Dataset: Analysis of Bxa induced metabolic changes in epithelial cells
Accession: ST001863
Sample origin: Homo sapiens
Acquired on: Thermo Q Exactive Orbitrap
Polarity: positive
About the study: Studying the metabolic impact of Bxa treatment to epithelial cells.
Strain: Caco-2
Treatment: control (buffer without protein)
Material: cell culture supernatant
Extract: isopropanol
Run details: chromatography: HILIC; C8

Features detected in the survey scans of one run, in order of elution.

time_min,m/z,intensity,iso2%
9.29,157.108,3.4e4,-
9.30,437.258,1.1e5,-
9.30,281.054,5.3e4,-
9.30,409.160,3.7e4,-
9.30,277.082,2.0e4,-
9.31,158.092,1.5e5,-
9.31,132.077,4.5e4,-
9.31,213.066,2.5e4,-
9.31,130.097,1.3e5,-
9.31,157.108,5.2e4,-
9.31,179.090,4.9e4,-
9.32,387.178,1.0e5,-
9.32,545.325,5.4e4,-
9.32,241.061,3.5e4,-
9.32,583.272,2.5e4,-
9.32,231.077,1.8e4,-
9.32,189.135,1.2e5,-
9.32,523.343,1.0e5,-
9.32,243.094,3.4e4,23
9.32,339.149,3.3e4,-
9.32,719.436,2.3e4,-
9.32,735.401,1.9e4,-
9.33,158.117,1.4e5,-
9.33,561.290,5.2e4,-
9.33,697.454,2.0e4,-
9.34,350.228,4.2e4,-
9.34,177.123,6.3e4,-
9.34,213.075,2.2e4,-
9.34,393.195,1.8e4,-
9.35,175.122,1.1e5,-
9.35,175.115,1.3e5,-
9.36,363.247,2.4e4,-
9.36,176.116,1.9e5,-
9.36,219.083,3.3e4,-
9.37,143.997,1.2e5,-
9.37,322.155,3.1e4,-
9.38,148.043,2.6e4,-
9.38,409.205,5.4e4,-
9.39,167.013,1.1e5,-
9.39,368.136,2.4e4,-
9.40,143.997,1.4e5,-
9.40,282.905,1.9e4,-
9.41,157.080,1.3e5,-
9.41,178.059,1.5e5,-
9.42,167.013,1.1e5,-
9.43,304.138,8.8e4,-
9.43,74.096,6.7e4,-
9.43,245.150,5.0e4,-
9.43,262.011,4.1e4,-
9.44,143.997,1.4e5,-
9.44,607.269,4.3e4,-
9.45,240.029,1.6e5,-
9.45,217.050,3.8e4,-
9.45,349.094,2.7e4,-
9.46,132.102,1.2e5,-
9.46,74.096,7.0e4,-
9.46,111.055,3.7e4,-
9.47,628.279,2.5e4,-
9.47,326.114,2.1e4,-
9.47,371.076,1.7e4,-
9.47,163.133,1.1e5,-
9.47,221.124,4.7e4,-
9.48,158.027,9.4e4,-
9.48,156.073,3.3e4,-
9.49,200.041,5.0e4,-
9.49,610.268,3.1e4,-
9.49,314.643,1.8e4,-
9.50,157.074,5.1e4,-
9.50,571.258,4.6e4,-
9.51,115.087,1.1e5,-
9.51,169.133,6.2e4,-
9.51,340.130,3.4e4,-
9.51,70.065,2.2e4,-
9.53,147.108,4.6e4,-
9.54,530.199,3.0e4,-
9.54,525.717,2.7e4,-
9.55,191.077,1.2e5,-
9.55,510.244,1.2e5,-
9.55,645.359,1.1e5,-
9.55,667.341,8.6e4,-
9.55,683.305,5.8e4,-
9.55,499.755,5.8e4,-
9.55,623.377,4.9e4,-
9.55,486.235,4.8e4,-
9.55,518.227,4.4e4,-
9.55,503.735,3.8e4,-
9.55,508.217,3.7e4,-
9.55,430.683,3.5e4,-
9.55,337.183,3.2e4,-
9.55,514.726,2.8e4,-
9.55,226.086,2.8e4,-
9.55,522.709,2.7e4,-
9.55,602.271,2.5e4,-
9.55,492.745,2.5e4,-
9.55,112.076,2.4e4,-
9.55,203.150,2.1e4,-
9.55,496.245,2.0e4,-
9.55,418.218,2.0e4,-
9.55,419.692,1.9e4,-
9.55,116.071,1.8e5,-
9.55,331.166,1.5e5,-
9.55,488.262,1.4e5,-
9.55,521.235,1.2e5,-
9.55,148.110,1.1e5,-
9.55,415.210,8.4e4,-
9.55,426.201,7.2e4,-
9.55,315.201,6.6e4,-
9.55,293.219,6.5e4,-
9.55,359.165,6.0e4,-
9.55,689.323,6.0e4,-
9.55,185.069,5.2e4,-
9.55,507.236,5.1e4,-
9.55,404.219,4.1e4,-
9.55,437.192,4.1e4,-
9.55,194.033,3.6e4,-
9.55,661.324,3.6e4,-
9.55,353.148,3.6e4,-
9.55,477.773,3.4e4,-
9.55,591.279,3.2e4,-
9.55,521.737,3.2e4,-
9.55,441.673,3.0e4,-
9.55,315.188,2.6e4,-
9.55,515.219,2.5e4,-
9.55,580.288,2.4e4,-
9.55,215.088,2.2e4,-
9.55,692.269,2.1e4,-
9.55,511.718,2.0e4,-
9.55,605.279,1.9e4,-
9.55,302.183,1.7e4,-
9.56,440.200,1.9e4,-
9.57,205.155,1.8e5,-
9.57,510.746,4.6e4,-
9.57,541.236,3.9e4,-
9.57,559.246,2.3e4,-
9.57,149.119,2.0e4,-
9.58,429.209,2.0e4,-
9.58,143.081,1.8e4,-
9.58,690.325,1.8e4,-
9.58,133.097,1.3e5,-
9.58,527.252,1.8e4,-
9.59,144.102,1.2e5,-
9.59,147.116,9.0e4,-
9.61,144.102,1.5e5,-
9.62,227.137,2.1e4,-
9.62,196.170,1.8e5,-
9.63,157.080,1.9e5,-
9.63,291.185,4.4e4,-
9.63,309.166,2.2e4,-
9.63,156.081,1.7e4,-
9.65,388.177,4.1e4,-
9.66,175.124,1.9e4,-
9.66,175.115,1.8e4,-
9.67,203.139,4.1e4,-
9.67,132.102,1.3e5,-
9.69,191.139,6.3e4,-
9.69,253.047,3.7e4,-
9.69,175.115,2.1e4,-
9.69,156.073,1.8e4,-
9.71,255.944,2.5e4,-
9.71,74.096,8.0e4,-
9.72,158.027,1.1e5,-
9.72,251.160,6.7e4,-
9.72,321.035,1.9e4,-
9.72,143.997,9.6e4,-
9.72,188.139,2.3e4,-
9.73,170.081,1.9e5,-
9.73,292.198,4.2e4,-
9.73,147.077,2.6e4,-
9.73,232.140,2.3e4,-
9.74,250.178,2.3e4,-
9.74,296.046,3.0e4,-
9.74,325.161,2.1e4,-
9.75,148.043,1.8e4,-
9.77,266.110,1.3e5,-
9.81,268.110,1.9e5,-
9.81,382.191,2.6e4,-
9.81,173.453,1.8e4,-
9.82,163.098,3.5e4,-
9.82,178.086,5.6e4,-
9.82,81.045,4.4e4,-
9.82,123.068,4.2e4,-
9.82,265.376,2.2e4,-
9.82,266.459,1.9e4,-
9.83,145.051,1.2e5,-
9.83,266.105,4.9e4,-
9.83,264.846,2.3e4,-
9.83,196.170,1.6e5,-
9.84,263.775,1.8e4,-
9.84,130.086,1.4e5,-
9.85,170.117,5.9e4,-
9.87,145.051,5.3e4,-
9.88,161.128,1.8e5,-
9.91,467.695,8.8e4,-
9.91,458.690,4.2e4,-
9.92,241.155,9.9e4,-
9.93,204.154,1.9e5,-
9.93,204.147,2.9e4,-
9.96,249.096,2.9e4,-
9.96,388.177,2.4e4,-
9.96,152.071,2.2e4,-
